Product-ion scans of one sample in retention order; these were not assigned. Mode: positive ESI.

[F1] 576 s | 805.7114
strong (>30%): 321.2112 690.6487 745.6021
medium (5-30%): 59.0635 407.3216 413.2694 414.2693 415.2744 480.5556 606.5643
weak (<5%): 184.0735 463.3445 481.5504 620.5759 689.5922 746.4552 787.7944

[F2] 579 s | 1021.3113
strong (>30%): 1002.8702 1003.8685 1021.3066
medium (5-30%): 264.2696 401.2907 558.5648 576.5605 602.5884 603.5807 1003.9112
weak (<5%): 59.0649 239.2372 265.2708 383.2761 402.2984 559.5565 574.5698 575.5627 577.5498 577.5743 586.6022 592.5722 594.5698 594.6465 603.6074 604.6038 620.5895 620.6245

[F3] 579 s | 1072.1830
strong (>30%): 480.5505
medium (5-30%): 1053.8937 1054.9081 1072.1818

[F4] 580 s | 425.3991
strong (>30%): 300.3289 301.3300 425.4001
weak (<5%): 83.0878 102.1306 123.1164 124.1231 282.3101 283.3168 369.3713

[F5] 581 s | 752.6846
strong (>30%): 479.4054 481.4296 493.4182 495.4350 507.4550 509.4540 709.5073 734.7346 734.7664
medium (5-30%): 88.1129 164.0094 361.2729 389.3098 392.2845 451.3804 453.3884 493.4403 507.4337 521.4493 535.4705 535.4897 537.4803 551.4968 577.5165 711.3854 716.7206 717.6780 735.4995

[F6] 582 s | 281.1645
strong (>30%): 149.0233 150.0266 151.0280
medium (5-30%): 206.0900 207.0926 281.1675
weak (<5%): 121.0281 122.0310 123.0341

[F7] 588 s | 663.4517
strong (>30%): 495.2707 607.3951 663.4550
medium (5-30%): 439.2077 551.3316
weak (<5%): 327.0821 383.1433 646.6605

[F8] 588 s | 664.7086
strong (>30%): 606.6608 664.7117
medium (5-30%): 284.2961 495.2650 496.2727 551.3300 552.3333 608.3966 629.5364 629.6603 646.6179 647.6663
weak (<5%): 59.0634 264.2722 340.3590 439.2016 440.2069 549.4921 607.3828 611.6627 647.5412

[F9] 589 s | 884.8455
strong (>30%): 494.5678

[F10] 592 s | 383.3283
strong (>30%): 383.3313
medium (5-30%): 301.1405
weak (<5%): 81.0710 95.0870 365.3170 365.3286

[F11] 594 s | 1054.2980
strong (>30%): 1054.3005
medium (5-30%): 355.0695 429.0847 503.1153 508.5852 509.5900 1035.9038
weak (<5%): 147.0622 221.0829 281.0492 281.0692 295.0964 341.0219 369.1159 369.1381 415.0286 415.0448 429.1178 443.1366 510.5832 510.6097 577.1073 577.1328 616.6019 634.6562 652.6515 1030.8916 1037.2869

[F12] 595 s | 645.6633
strong (>30%): 645.6605
medium (5-30%): 508.5840 627.6519
weak (<5%): 57.0753 85.1007 95.0851 109.1037 163.1492 197.0794 233.1189 347.3666 368.3417 508.6180 509.5766 522.5929 544.5504 609.6415 627.6262

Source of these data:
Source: Mus musculus
Time: 24 weeks of age
Treatment: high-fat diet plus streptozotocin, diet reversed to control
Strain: C57BL/6
Material: dorsal root ganglia
Study: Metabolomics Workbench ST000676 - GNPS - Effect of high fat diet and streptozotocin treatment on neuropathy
